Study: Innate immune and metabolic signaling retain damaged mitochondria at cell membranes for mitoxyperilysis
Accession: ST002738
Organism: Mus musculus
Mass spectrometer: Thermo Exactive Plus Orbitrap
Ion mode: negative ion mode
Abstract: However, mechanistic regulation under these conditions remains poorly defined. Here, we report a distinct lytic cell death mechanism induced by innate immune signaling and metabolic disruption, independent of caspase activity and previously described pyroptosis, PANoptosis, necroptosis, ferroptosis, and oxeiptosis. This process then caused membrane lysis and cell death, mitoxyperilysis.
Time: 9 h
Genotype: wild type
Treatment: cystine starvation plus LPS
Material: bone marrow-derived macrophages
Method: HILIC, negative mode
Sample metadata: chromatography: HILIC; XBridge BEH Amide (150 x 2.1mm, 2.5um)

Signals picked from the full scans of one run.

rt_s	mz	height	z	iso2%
1370	405.1488	2.1e5	1	-
1370	443.1043	6.7e4	-	-
1370	359.1223	6.1e4	-	-
1370	345.1275	4.4e4	-	-
1370	377.0649	4.1e4	-	-
1370	464.1645	3.9e4	-	-
1370	647.3002	3.8e4	-	-
1370	439.0866	3.8e4	-	-
1372	136.8631	2.2e5	-	-
1372	223.7982	1.3e5	-	-
1372	221.8003	1.2e5	-	-
1372	235.9734	7.1e4	-	-
1372	159.8937	4.3e4	-	-
1372	132.0566	3.9e4	-	-
1375	134.8652	8.8e5	-	-
1375	238.9685	1.1e5	-	-
1375	583.1758	5.9e4	-	-
1375	567.2019	4.8e4	-	-
1377	233.9785	1.9e5	-	-
1377	162.8934	5.1e4	-	-
1380	240.8704	6.0e4	-	-
1383	231.9784	9.3e5	-	-
1383	106.0410	4.9e5	-	-
1383	210.9313	5.1e4	-	-
1383	238.8697	3.8e4	-	-
1385	124.0515	4.8e4	-	-
1390	116.9724	6.5e4	-	-
1390	316.9786	5.9e4	-	-
1390	314.9781	4.7e4	-	-
1393	91.0300	1.9e5	-	-
1393	134.0359	1.0e5	-	-
1398	148.0516	7.8e4	-	-
1398	212.9102	6.0e4	-	-
1398	119.0250	4.0e4	-	-
1400	82.0296	1.8e5	-	-
1400	122.0359	1.5e5	1	-
1400	136.0516	1.3e5	-	-
1400	121.0406	6.8e4	-	-
1400	127.0512	6.4e4	-	-
1400	110.0359	5.8e4	-	-
1400	164.0465	4.5e4	-	-
1403	109.0407	4.8e5	-	-
1403	107.0251	2.0e5	-	-
1403	152.0464	6.5e4	-	-
1403	140.0465	5.3e4	-	-
1403	138.0308	4.8e4	-	-
1405	97.0407	2.4e5	-	-
1405	95.0250	2.3e5	-	-
1405	125.0356	1.9e5	-	-
1405	65.9980	1.3e5	-	-
1405	139.0512	5.2e4	-	-
1405	101.0355	4.1e4	-	-
1408	155.0461	7.2e4	-	-
1408	123.0199	6.1e4	-	-
1410	153.0304	4.1e4	-	-
1413	92.0253	2.3e5	1	-
1413	65.0140	1.6e5	-	-
1413	137.0356	9.9e4	-	-
1413	115.0512	4.8e4	-	-
1415	99.0199	1.7e5	-	-
1415	108.0203	8.4e4	-	-
1415	141.0304	7.1e4	-	-
1418	86.0245	4.2e5	-	-
1418	113.0357	3.0e5	1	-
1418	84.0089	2.4e5	-	-
1418	111.0200	2.2e5	-	-
1418	100.0040	2.0e5	-	-
1418	69.0090	7.6e4	-	-
1418	128.0352	5.6e4	-	-
1418	150.0307	4.1e4	-	-
1418	144.0301	3.7e4	-	-
1420	210.9098	1.1e5	-	-
1423	102.0196	2.4e5	-	-
1425	129.0305	5.2e4	-	-
1435	267.9448	6.8e4	-	-
1443	112.0040	1.0e5	-	-
1480	115.0036	4.9e4	-	-
1483	88.9879	3.4e5	-	-
1516	134.8660	4.8e4	-	-
1516	188.9854	4.3e4	-	-
1516	162.8390	4.0e4	-	-
1518	268.9418	7.1e5	1	3
1518	230.9798	2.0e5	-	-
1518	160.8419	5.1e4	-	-
1518	233.9756	5.0e4	-	-
1518	288.8983	4.6e4	-	-
1518	269.9415	4.2e4	-	-
1518	208.9308	3.7e4	-	-
1521	226.9314	8.4e4	-	-
1521	208.9208	8.3e4	-	-
1558	71.0134	4.7e4	-	-
1571	179.0380	6.3e4	-	-
1578	683.2701	8.1e5	1	4
1583	130.0145	8.0e4	-	-
1586	115.0036	6.0e4	-	-
1613	76.9696	4.1e4	-	-
1629	115.0036	5.6e4	-	-
1634	88.9878	3.7e5	-	-
1636	148.0251	4.2e4	-	-
1639	179.0380	6.3e4	-	-
1644	154.9474	3.3e5	-	-
1669	115.0036	4.4e4	-	-
1674	178.9600	5.0e4	1	-
1684	283.0281	9.8e4	-	-
1684	179.0380	6.4e4	-	-
1684	159.0148	4.0e4	-	-
1684	215.0047	3.7e4	-	-
1691	88.9878	3.2e5	-	-
1691	238.9894	1.4e5	-	-
1691	203.0293	1.1e5	-	-
1691	238.9809	4.1e4	-	-
1694	115.0036	4.8e4	-	-
1694	410.9534	4.0e4	-	-
1694	255.9484	3.8e4	-	-
1696	203.0230	1.0e6	-	-
1701	215.0046	4.3e4	-	-
1704	202.0285	3.0e5	-	-
1704	115.0035	4.4e4	-	-
1706	156.9992	1.6e5	1	-
1706	174.0019	5.4e4	-	-
1706	172.9940	5.0e4	-	-
1716	254.9481	1.9e5	-	-
1721	202.0264	7.9e5	-	-
1724	179.0380	5.9e4	1	-
1724	318.9950	4.2e4	-	-
1729	187.0097	1.3e5	1	14
1729	379.0037	1.0e5	-	-
1729	176.9809	3.8e4	-	-
1739	179.0381	6.7e4	-	-
1741	343.0369	6.9e4	1	-
1746	217.0199	7.4e4	-	-
1749	204.0262	5.0e4	-	-
1756	179.0380	6.2e4	-	-
1766	261.1312	4.4e4	-	-
1771	321.1524	4.3e4	-	-
1784	179.0380	6.6e4	-	-
1786	76.9697	4.2e4	-	-
1796	115.0036	4.7e4	-	-
1816	78.9587	1.3e5	-	-
1819	179.0380	5.8e4	-	-
1819	115.0035	5.1e4	-	-
1819	76.9697	4.0e4	-	-
1826	115.0035	5.4e4	-	-
1839	359.0144	6.3e4	-	-
1839	115.0036	5.2e4	-	-
1841	78.9587	1.3e5	-	-
1854	76.9696	4.1e4	-	-
1884	208.9344	7.2e4	-	-
1901	202.9873	6.8e4	-	-
1924	220.9956	6.0e4	-	-
1929	179.0380	6.8e4	-	-
1931	115.0036	5.6e4	-	-
1939	299.0058	4.8e4	-	-
1947	76.9697	4.3e4	-	-
1952	374.9921	4.0e4	-	-
1954	189.9794	4.6e4	-	-
1964	115.0036	5.6e4	-	-
1969	232.9974	7.1e4	-	-
1989	179.0380	6.5e4	-	-
1992	218.0062	1.9e5	-	-
2004	115.0036	5.9e4	-	-
2027	179.0380	6.2e4	-	-
2034	174.9924	2.2e5	-	-
2039	76.9696	4.6e4	-	-
2044	179.0380	6.3e4	-	-
2052	76.9696	4.0e4	-	-
2082	115.0036	6.8e4	-	-
2082	76.9696	3.9e4	-	-
2092	179.0380	7.1e4	-	-
2109	76.9697	4.7e4	-	-
2122	115.0036	6.6e4	-	-
2145	210.9314	3.8e4	-	-
2150	160.8420	1.4e5	-	-
2150	162.8390	1.4e5	-	-
2150	164.8360	4.4e4	-	-
2162	115.0036	6.5e4	-	-
2182	76.9696	4.1e4	-	-
2210	179.0380	6.9e4	-	-
2222	76.9696	3.9e4	-	-
2227	78.9587	6.3e4	-	-
2232	115.0036	7.5e4	-	-
2260	77.0126	6.1e4	-	-
2275	179.0380	6.6e4	1	-
2283	134.0175	3.8e4	-	-
2285	103.9989	2.0e5	-	-
2285	76.9696	4.3e4	-	-
2298	88.9879	5.6e5	-	-
2298	76.0117	2.4e5	-	-
2303	115.0036	8.1e4	-	-
2338	86.0245	1.5e5	-	-
2370	121.0295	2.6e5	-	-
2385	179.0380	6.0e4	-	-
2395	101.0243	8.4e4	-	-
2401	76.9697	4.1e4	-	-
2406	266.9464	3.7e4	-	-
2408	103.0036	2.9e5	-	-
2408	87.0085	1.9e5	-	-
2408	149.0091	1.2e5	-	-
2408	99.0087	6.4e4	-	-
2408	118.9985	5.1e4	-	-
2436	76.9697	3.8e4	-	-
2471	288.8983	3.8e4	-	-
2478	86.0245	1.5e5	-	-
2478	188.9491	1.0e5	1	-
2496	61.9878	4.4e5	-	-
2496	76.9697	4.4e4	-	-
2498	134.8660	9.6e4	-	-
2501	189.9569	6.7e4	-	-
2503	249.9778	3.2e5	-	-
2503	105.0192	7.8e4	-	-
2503	269.9415	3.9e4	-	-
2506	89.0242	3.7e5	-	-
2506	304.9086	1.7e5	-	-
2506	207.9674	1.2e5	-	-
2506	132.9962	5.5e4	-	-
2508	114.0196	4.6e5	1	-
2508	90.0195	4.2e5	-	-
2508	143.1077	2.6e5	1	-
2508	132.0302	2.4e5	-	-
2508	88.0038	2.2e5	-	-
2508	91.0035	1.0e5	-	-
2508	103.0148	5.7e4	-	-
2508	267.9339	4.7e4	-	-
2511	236.1053	9.0e5	-	-
2511	157.1234	8.3e5	1	-
2511	74.0244	6.4e5	-	-
2511	221.1546	5.9e5	-	-
2511	251.0956	4.3e5	-	-
2511	96.0090	4.1e5	-	-
2511	309.1705	3.9e5	-	-
2511	116.0353	3.5e5	-	-
2511	84.0089	2.8e5	-	-
2511	100.0040	2.3e5	-	-
2511	220.1465	1.8e5	-	-
2511	363.2209	1.3e5	1	-
2511	285.2068	8.8e4	-	-
2511	208.9208	8.7e4	-	-
2511	213.1495	6.9e4	-	-
2511	327.1809	6.1e4	-	-
2511	118.0145	5.2e4	-	-
2511	126.0196	4.4e4	-	-
2511	115.0149	4.2e4	-	-
2511	127.0149	3.8e4	-	-
2513	171.1391	8.6e5	1	-
2513	86.0246	6.3e5	-	-
2513	113.0357	4.9e5	-	-
2513	92.0253	3.2e5	-	-
2513	102.0197	3.2e5	-	-
2513	111.0200	3.0e5	-	-
2513	99.0200	2.0e5	-	-
2513	72.0087	1.5e5	-	-
2513	215.1650	1.4e5	-	-
2513	65.9981	1.2e5	-	-
2513	329.2332	1.1e5	-	-
2513	141.0305	8.8e4	-	-
2513	229.1806	8.6e4	-	-
2513	155.0462	8.3e4	-	-
2513	108.0203	8.1e4	-	-
2513	69.0090	7.9e4	-	-
2513	129.0305	7.7e4	-	-
2513	227.1651	7.2e4	-	-
2513	123.0200	5.9e4	-	-
2513	185.1182	5.5e4	-	-
2513	138.0308	4.8e4	-	-
2513	110.0247	4.0e4	-	-
2513	283.1911	3.8e4	-	-
2513	169.1233	3.7e4	-	-
2516	109.0407	7.4e5	1	-
2516	97.0407	4.0e5	-	-
2516	95.0250	3.3e5	-	-
2516	239.0672	3.0e5	-	-
2516	185.1547	2.9e5	-	-
2516	91.0301	2.8e5	-	-
2516	107.0251	2.6e5	-	-
2516	125.0357	2.4e5	-	-
2516	82.0296	2.3e5	-	-
2516	122.0360	2.2e5	-	-
2516	136.0516	2.0e5	-	-
2516	243.1964	1.9e5	-	-
2516	313.2383	1.7e5	1	-
2516	134.0360	1.3e5	-	-
2516	127.0513	1.1e5	-	-
2516	137.0356	1.0e5	-	-
2516	140.0466	9.8e4	-	-
2516	101.0356	9.4e4	-	-
2516	152.0465	9.3e4	-	-
2516	110.0360	9.0e4	-	-
2516	121.0407	8.5e4	-	-
2516	241.1807	8.4e4	-	-
2516	115.0513	7.7e4	-	-
2516	139.0513	6.1e4	-	-
2516	255.1964	6.1e4	-	-
2516	78.9587	5.9e4	-	-
2516	311.2224	5.7e4	-	-
2516	164.0465	5.3e4	-	-
2516	154.0622	5.1e4	-	-
2516	112.0404	4.8e4	-	-
2516	87.0198	4.2e4	-	-
2516	169.0618	4.2e4	-	-
2516	150.0308	4.1e4	-	-
2516	287.2225	4.0e4	-	-
2516	126.0308	3.9e4	-	-
2518	199.1704	8.6e5	1	-
2518	106.0411	6.8e5	1	-
2518	213.1860	5.4e5	-	-
2518	271.2276	4.6e5	1	-
2518	114.9363	2.7e5	-	-
2518	269.2119	2.3e5	-	-
2518	265.1476	2.3e5	-	-
2518	125.8992	1.8e5	-	-
2518	297.1529	1.5e5	-	-
2518	116.9345	1.5e5	-	-
2518	148.0517	1.0e5	-	-
2518	138.0197	1.0e5	-	-
2518	277.1443	9.7e4	-	-
2518	124.0516	9.2e4	-	-
2518	315.2539	8.0e4	-	-
2518	257.2121	6.5e4	-	-
2518	130.0410	5.9e4	-	-
2518	391.2158	5.4e4	-	-
2518	132.0567	5.2e4	-	-
2518	123.0564	4.8e4	-	-
2518	166.0621	4.8e4	-	-
2518	150.0673	4.6e4	-	-
2518	119.0250	4.4e4	-	-
2518	295.2278	4.3e4	-	-
2518	283.2276	3.9e4	-	-
2518	163.0625	3.9e4	-	-
2518	225.1859	3.7e4	-	-
2521	227.2017	7.5e5	1	-
2521	325.1843	4.5e5	1	-
2521	311.1686	4.4e5	-	-
2521	65.0140	2.7e5	-	-
2521	297.2433	1.7e5	1	-
2521	377.2367	1.4e5	-	-
2521	299.2590	1.1e5	-	-
2521	253.2170	8.7e4	-	-
2523	241.2173	5.2e5	1	-
2523	339.1999	3.7e5	-	-
2523	281.2484	2.7e5	1	-
2523	269.2483	2.1e5	1	-
2523	239.0595	1.2e5	-	-
2523	351.2209	8.6e4	-	-
2523	142.0203	8.1e4	-	-
2523	473.2824	6.8e4	-	-
2523	223.0282	6.7e4	-	-
2523	341.2697	5.3e4	-	-
2523	267.2326	5.2e4	-	-
2523	155.0713	3.9e4	-	-
2523	113.0608	3.7e4	-	-
2526	352.2130	3.1e5	1	-
2526	235.1212	2.2e5	-	-
2526	221.1546	2.1e5	1	-
2526	196.9843	1.3e5	-	-
2526	208.0979	8.9e4	-	-
2526	388.2704	4.9e4	-	-
2528	428.8736	7.1e4	-	-
2528	290.1758	6.6e4	-	-
2528	207.1389	5.7e4	-	-
2528	430.8706	5.6e4	-	-
2528	136.9668	4.5e4	-	-
2531	227.0048	1.8e5	-	-
2531	206.1549	1.4e5	-	-
2531	274.1809	1.1e5	-	-
2531	314.7286	6.4e4	-	-
2531	310.7329	5.4e4	-	-
2531	191.1078	3.9e4	-	-
2531	194.0821	3.9e4	-	-
2533	167.9833	1.1e5	-	-
2533	312.7309	9.6e4	-	-
2533	197.9938	5.0e4	-	-
2533	162.8934	5.0e4	-	-
2533	240.8706	4.8e4	-	-
2533	144.0454	4.5e4	-	-
2533	271.8872	4.1e4	-	-
2533	232.9786	3.9e4	-	-
2536	238.8772	1.2e5	-	-
2536	482.2540	9.9e4	2	-
2538	196.9943	6.3e5	1	5
2538	154.9474	4.9e5	-	-
2538	173.9574	1.0e5	1	-
2538	174.9546	7.2e4	-	-
2538	258.0517	4.3e4	-	-
2538	155.9469	3.7e4	-	-
2541	391.2885	4.9e5	1	3
2541	221.0306	1.3e5	1	-
2541	210.9315	7.3e4	-	-
2541	222.9678	4.6e4	-	-
2541	244.9607	4.0e4	-	-
2546	220.9708	1.2e5	-	-
2546	138.8601	7.0e4	-	-
2548	136.8630	5.8e5	-	-
2548	236.8790	1.3e5	-	-
2551	465.3070	3.3e5	1	6
2551	441.2625	4.6e4	1	33
2553	247.8427	2.5e5	-	-
2553	245.8447	2.1e5	-	-
2553	249.8403	7.2e4	-	-
2553	269.8890	4.9e4	-	-
2556	95.9801	5.1e4	-	-
